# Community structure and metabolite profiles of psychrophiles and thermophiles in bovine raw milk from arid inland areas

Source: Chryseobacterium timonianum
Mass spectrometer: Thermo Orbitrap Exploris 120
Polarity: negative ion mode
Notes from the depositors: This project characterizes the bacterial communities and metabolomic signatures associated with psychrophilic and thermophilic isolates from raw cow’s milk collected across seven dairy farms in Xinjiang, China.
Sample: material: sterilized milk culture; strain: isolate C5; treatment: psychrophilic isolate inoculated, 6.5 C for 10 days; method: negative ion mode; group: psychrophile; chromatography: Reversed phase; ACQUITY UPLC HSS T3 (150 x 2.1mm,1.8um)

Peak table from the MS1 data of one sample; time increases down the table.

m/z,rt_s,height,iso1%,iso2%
317.8493,42,1.8e4,-,-
275.8807,42,1.8e4,-,-
399.7637,42,1.7e4,-,-
304.9149,42,1.6e4,-,-
347.0115,42,1.5e5,16,12
121.0299,42,6.9e4,-,-
397.0087,42,2.0e4,-,-
474.8913,42,1.9e4,-,-
424.9892,42,1.8e4,-,-
115.0041,42,7.0e4,-,-
231.9562,42,3.4e4,-,-
286.9127,43,7.7e4,-,-
394.9130,43,3.8e4,-,-
352.8577,43,1.9e4,-,-
213.8803,43,1.2e5,-,-
288.9090,43,6.7e4,-,-
209.9347,43,6.5e4,-,-
215.8774,43,4.1e4,-,-
356.8977,43,3.9e4,-,-
393.9142,43,3.5e4,-,-
357.8989,43,2.4e4,-,-
416.9267,43,1.9e4,-,-
290.9042,43,2.3e5,-,-
236.9166,43,2.2e5,-,-
212.9274,43,1.3e5,-,-
358.8983,43,6.2e4,-,-
396.9139,43,5.2e4,-,-
238.9130,43,5.0e4,-,-
414.9245,43,5.0e4,-,-
170.8337,43,4.6e4,-,-
355.8985,43,4.4e4,-,-
254.9273,43,3.8e4,-,-
352.8993,43,3.7e4,-,-
234.9209,43,3.2e4,-,-
412.9238,43,3.2e4,-,-
408.9259,43,2.9e4,-,-
354.8979,43,2.6e4,-,-
334.9926,43,2.4e4,-,-
176.9497,44,1.5e5,-,-
102.0200,44,1.5e5,-,-
197.0227,44,1.4e5,-,-
129.0561,44,1.4e5,-,-
217.1086,44,1.3e5,-,-
116.0357,44,1.3e5,-,-
300.9998,44,1.3e5,29,-
192.0519,44,1.2e5,-,-
255.8378,44,1.1e5,-,-
256.8367,44,1.1e5,-,-
164.0124,44,1.1e5,-,-
153.8690,44,1.0e5,-,-
288.9867,44,9.6e4,-,-
153.0198,44,7.8e4,-,-
248.9710,44,7.2e4,-,-
138.8904,44,7.1e4,-,-
137.8739,44,7.0e4,-,-
252.8387,44,6.9e4,-,-
254.8363,44,6.4e4,-,-
257.8375,44,5.9e4,-,-
217.0531,44,5.1e4,-,-
166.0095,44,5.0e4,-,-
163.0617,44,5.0e4,-,-
199.0198,44,4.8e4,-,-
230.9603,44,4.8e4,-,-
503.1299,44,4.5e4,-,-
260.8401,44,3.9e4,-,-
172.8307,44,3.9e4,-,-
139.8711,44,3.4e4,-,-
260.8337,44,3.3e4,-,-
390.9152,44,3.2e4,-,-
216.0882,44,2.9e4,-,-
231.0881,44,2.8e4,-,-
274.0941,44,2.6e4,-,-
155.0467,44,2.3e4,-,-
287.1146,44,2.2e4,-,-
247.1194,44,2.0e4,-,-
382.9105,44,1.9e4,-,-
229.0723,44,1.6e4,-,-
213.0048,44,2.3e5,-,-
104.0357,44,2.3e5,-,-
252.9422,44,2.0e5,-,-
179.0565,44,2.0e5,-,-
238.0839,44,1.9e5,-,-
178.8595,44,1.8e5,-,-
165.8378,44,1.8e5,-,-
163.8407,44,1.7e5,-,-
309.8568,44,1.6e5,-,-
310.8556,44,1.5e5,-,-
237.0622,44,1.5e5,-,-
312.9097,44,1.5e5,-,-
230.8018,44,1.5e5,-,-
130.8896,44,1.4e5,-,-
258.8378,44,1.4e5,-,-
147.0415,44,1.3e5,-,-
159.0415,44,1.3e5,-,-
267.0729,44,1.2e5,-,-
236.7997,44,1.2e5,-,-
234.8028,44,1.2e5,-,-
232.8018,44,1.2e5,-,-
298.8870,44,1.2e5,-,-
194.9941,44,1.1e5,-,-
176.8593,44,1.1e5,-,-
212.1045,44,1.1e5,-,-
295.8872,44,1.0e5,-,-
182.8621,44,1.0e5,-,-
182.8570,44,1.0e5,-,-
327.0943,44,1.0e5,-,-
270.9762,44,1.0e5,-,-
146.8671,44,9.9e4,-,-
296.8859,44,9.9e4,-,-
231.8033,44,9.8e4,-,-
128.8925,44,9.8e4,-,-
144.8700,44,9.7e4,-,-
215.0333,44,9.6e4,-,-
292.8887,44,9.3e4,-,-
144.0307,44,9.3e4,-,-
336.9021,44,9.2e4,-,-
173.0565,44,9.1e4,-,-
276.9324,44,9.0e4,-,-
354.9127,44,9.0e4,-,-
236.0781,44,8.9e4,-,-
234.0626,44,8.9e4,-,-
254.9392,44,8.8e4,-,-
459.1371,44,8.8e4,-,-
233.8002,44,8.8e4,-,-
188.0569,44,8.8e4,-,-
192.0342,44,8.7e4,-,-
314.8589,44,8.6e4,-,-
314.9062,44,8.6e4,-,-
228.8043,44,8.6e4,-,-
115.0210,44,8.4e4,-,-
177.0409,44,8.1e4,-,-
297.8873,44,7.5e4,-,-
190.0726,44,7.5e4,-,-
447.0920,44,7.4e4,-,-
268.8764,44,7.3e4,-,-
167.8347,44,7.0e4,-,-
186.0776,44,6.9e4,-,-
212.0085,44,6.6e4,-,-
152.8725,44,6.6e4,-,-
197.9584,44,6.5e4,-,-
356.9169,44,6.3e4,-,-
334.9016,44,6.3e4,-,-
308.0996,44,6.3e4,-,-
304.9467,44,6.1e4,-,-
294.8859,44,6.1e4,-,-
329.9234,44,6.0e4,-,-
233.0785,44,5.9e4,-,-
239.0043,44,5.8e4,-,-
266.8754,44,5.8e4,-,-
202.0726,44,5.7e4,-,-
429.1260,44,5.4e4,-,-
264.0732,44,5.4e4,-,-
290.0889,44,5.3e4,-,-
238.8029,44,5.1e4,-,-
335.9030,44,5.0e4,-,-
351.9139,44,5.0e4,-,-
257.0786,44,4.9e4,-,-
250.8442,44,4.9e4,-,-
265.8767,44,4.9e4,-,-
309.1201,44,4.9e4,-,-
352.9116,44,4.8e4,-,-
174.0416,44,4.8e4,-,-
235.8009,44,4.7e4,-,-
314.9840,44,4.7e4,-,-
307.8873,44,4.7e4,-,-
269.0150,44,4.4e4,-,-
251.9459,44,4.4e4,-,-
348.9148,44,4.4e4,-,-
204.0518,44,4.2e4,-,-
223.0091,44,4.2e4,-,-
219.0518,44,4.1e4,-,-
221.0672,44,4.0e4,-,-
172.0620,44,4.0e4,-,-
262.8776,44,4.0e4,-,-
161.0572,44,3.9e4,-,-
350.9125,44,3.9e4,-,-
258.9216,44,3.9e4,-,-
181.8577,44,3.8e4,-,-
333.9035,44,3.8e4,-,-
211.9312,44,3.7e4,-,-
203.0373,44,3.6e4,-,-
171.0416,44,3.6e4,-,-
220.0832,44,3.6e4,-,-
217.0303,44,3.6e4,-,-
310.9027,44,3.5e4,-,-
357.1047,44,3.5e4,-,-
199.9544,44,3.4e4,-,-
245.0440,44,3.4e4,-,-
233.0482,44,3.4e4,-,-
240.0884,44,3.4e4,-,-
118.0513,44,3.4e4,-,-
193.0359,44,3.3e4,-,-
253.0199,44,3.2e4,-,-
216.0632,44,3.1e4,-,-
304.8881,44,3.1e4,-,-
281.0888,44,3.0e4,-,-
369.1045,44,3.0e4,-,-
230.1039,44,3.0e4,-,-
218.0674,44,3.0e4,-,-
129.0327,44,3.0e4,-,-
264.8755,44,2.9e4,-,-
245.1036,44,2.9e4,-,-
192.9986,44,2.9e4,-,-
501.1478,44,2.8e4,-,-
175.0252,44,2.8e4,-,-
114.0565,44,2.7e4,-,-
173.0096,44,2.7e4,-,-
253.9425,44,2.6e4,-,-
259.1194,44,2.6e4,-,-
160.8424,44,2.6e4,-,-
205.0723,44,2.6e4,-,-
198.0889,44,2.6e4,-,-
152.0027,44,2.6e4,-,-
388.9090,44,2.5e4,-,-
269.9798,44,2.5e4,-,-
285.1353,44,2.4e4,-,-
170.0464,44,2.3e4,-,-
175.0364,44,2.3e4,-,-
280.1046,44,2.2e4,-,-
111.0091,44,2.2e4,-,-
125.0360,44,2.2e4,-,-
273.1349,44,2.1e4,-,-
141.0309,44,2.1e4,-,-
154.8989,44,2.0e4,-,-
155.9524,44,1.6e4,-,-
152.0357,44,1.6e4,-,-
187.0729,44,2.1e5,-,-
339.0939,44,2.1e5,-,-
170.9974,44,1.7e5,-,-
199.8055,44,1.7e5,-,-
174.8613,44,1.7e5,-,-
177.8604,44,1.7e5,-,-
168.8325,44,1.3e5,-,-
174.0776,44,1.3e5,-,-
185.0572,44,1.2e5,-,-
179.8611,44,1.0e5,-,-
160.0620,44,9.9e4,-,-
203.0678,44,8.9e4,-,-
158.0463,44,6.2e4,-,-
126.0200,44,6.1e4,-,-
485.1525,44,5.9e4,-,-
188.0933,44,5.5e4,-,-
252.8820,44,5.3e4,-,-
154.8694,44,5.1e4,-,-
246.8464,44,5.0e4,-,-
392.9609,44,4.8e4,-,-
201.8026,44,4.7e4,-,-
202.0839,44,4.4e4,-,-
250.8803,44,4.3e4,-,-
249.8818,44,4.0e4,-,-
271.0638,44,4.0e4,-,-
332.9022,44,3.9e4,-,-
210.0777,44,3.6e4,-,-
338.9032,44,3.6e4,-,-
229.1087,44,3.5e4,-,-
246.8826,44,3.5e4,-,-
292.1046,44,3.4e4,-,-
172.9474,44,3.2e4,-,-
328.8875,44,3.1e4,-,-
353.9137,44,3.1e4,-,-
274.1303,44,3.1e4,-,-
217.0835,44,3.0e4,-,-
145.0622,44,3.0e4,-,-
193.9979,44,3.0e4,-,-
169.8346,44,2.9e4,-,-
298.9904,44,2.8e4,-,-
114.0200,44,2.6e4,-,-
398.9162,44,2.4e4,-,-
433.0424,44,2.4e4,-,-
285.8937,44,2.4e4,-,-
295.0306,44,2.2e4,-,-
114.0247,44,2.2e4,-,-
413.9252,44,2.1e4,-,-
367.8983,44,2.1e4,-,-
241.9743,44,2.0e4,-,-
232.0833,44,1.9e4,-,-
249.9251,44,1.6e4,-,-
184.9277,44,1.6e5,-,-
140.9866,44,1.3e5,-,-
189.8620,44,1.1e5,-,-
191.8586,44,1.1e5,-,-
155.8660,44,6.5e4,-,-
611.1618,44,6.1e4,-,-
130.0150,44,5.3e4,-,-
193.8548,44,5.2e4,-,-
254.8830,44,4.6e4,-,-
773.2146,44,4.5e4,-,-
774.2145,44,4.1e4,-,-
244.9689,44,3.8e4,-,-
228.0883,44,2.9e4,-,-
173.0268,44,2.5e4,-,-
300.0403,44,2.5e4,-,-
172.8429,44,2.4e4,-,-
863.2463,45,1.4e5,-,-
218.8769,45,9.2e4,-,-
275.9968,45,7.9e4,-,-
112.9554,45,7.8e4,-,-
198.9082,45,7.6e4,-,-
865.2448,45,5.6e4,-,-
173.9629,45,3.3e4,-,-
216.8808,45,1.4e5,-,-
235.9542,45,4.2e4,-,-
583.0894,45,3.7e4,-,-
193.8159,45,1.8e4,-,-
227.9612,45,1.2e5,-,-
110.9757,45,6.3e4,-,-
180.8425,45,6.3e4,-,-
178.8444,45,5.8e4,-,-
585.0873,45,4.5e4,-,-
347.9258,45,2.6e4,-,-
247.8928,46,2.2e5,-,-
244.8975,46,2.0e5,-,-
421.0358,46,1.9e5,-,-
890.2652,46,1.9e5,35,13
423.0336,46,1.7e5,13,-
437.0976,46,1.5e5,-,-
343.8864,46,9.6e4,34,76
249.8923,46,5.5e4,-,-
246.8954,46,5.5e4,-,-
651.1374,46,4.6e4,-,-
491.1385,46,4.4e4,-,-
864.2496,46,4.3e4,-,-
702.2180,46,3.5e4,68,-
247.8996,46,3.0e4,-,-
599.1509,46,2.1e4,-,-
483.1032,46,1.7e5,-,-
701.1932,46,1.6e5,16,36
455.0723,46,1.6e5,-,-
621.1904,46,5.5e4,39,-
217.8787,46,4.7e4,-,-
908.2753,46,4.6e4,-,-
513.1142,46,3.7e4,-,-
494.1199,46,3.2e4,-,-
587.1254,46,3.2e4,-,-
162.9141,46,3.2e4,-,-
679.2136,46,2.9e4,78,-
711.2222,46,2.1e5,-,-
462.0645,46,7.6e4,-,-
665.2165,46,3.9e4,-,-
464.1185,46,3.7e4,-,-
150.8900,46,3.1e4,-,-
989.3219,46,2.8e4,-,-
115.9211,46,2.8e4,-,-
201.0885,46,2.6e4,-,-
881.2561,46,1.6e5,40,46
255.8227,46,1.3e5,-,-
873.2749,46,1.2e5,40,-
257.8198,46,1.1e5,-,-
435.0449,46,5.0e4,-,-
783.2438,46,4.8e4,69,-
259.8168,46,4.5e4,-,-
621.0995,46,3.9e4,-,-
130.0513,46,3.3e4,-,-
437.0419,46,2.9e4,-,-
760.2408,46,2.7e4,84,-
598.1865,46,2.6e4,-,-
431.1416,47,8.1e4,-,-
439.0874,47,7.9e4,-,-
101.0248,47,1.8e5,-,-
712.2257,47,6.2e4,-,-
474.1476,47,5.7e4,-,-
503.9487,47,4.8e4,-,-
479.1087,47,4.8e4,-,-
827.2699,47,3.8e4,-,-
503.1629,47,1.2e5,-,-
903.2717,47,5.8e4,-,-
142.0513,47,4.5e4,-,-
141.0197,47,2.9e4,-,-
476.1094,47,2.7e4,-,-
184.0619,47,2.6e4,-,-
225.0621,48,1.9e5,-,-
266.0888,48,7.2e4,-,-
845.2803,48,6.3e4,-,-
312.0947,48,5.8e4,-,-
190.8596,48,3.6e4,-,-
405.1266,48,3.5e4,-,-
475.0183,48,2.9e4,-,-
126.9052,48,1.6e5,-,-
171.0667,48,1.1e5,-,-
110.9760,48,1.1e5,-,-
446.1529,48,3.7e4,-,-
115.0404,48,3.4e4,-,-
732.2126,48,3.0e4,-,-
156.9638,48,2.2e5,-,-
181.0722,48,1.3e5,-,-
329.0845,48,1.2e5,-,-
745.2282,48,8.5e4,-,-
113.0248,48,5.8e4,-,-
533.1738,48,5.8e4,-,-
903.7736,48,5.1e4,79,-
217.0489,48,4.9e4,-,-
493.1244,48,4.6e4,-,-
781.2031,48,4.5e4,-,-
453.0760,48,3.0e4,-,-
527.1301,48,1.8e5,-,-
185.0129,48,6.2e4,-,-
124.0408,48,5.0e4,-,-
143.0353,48,4.1e4,-,-
513.1836,48,3.9e4,-,-
244.0679,48,3.8e4,-,-
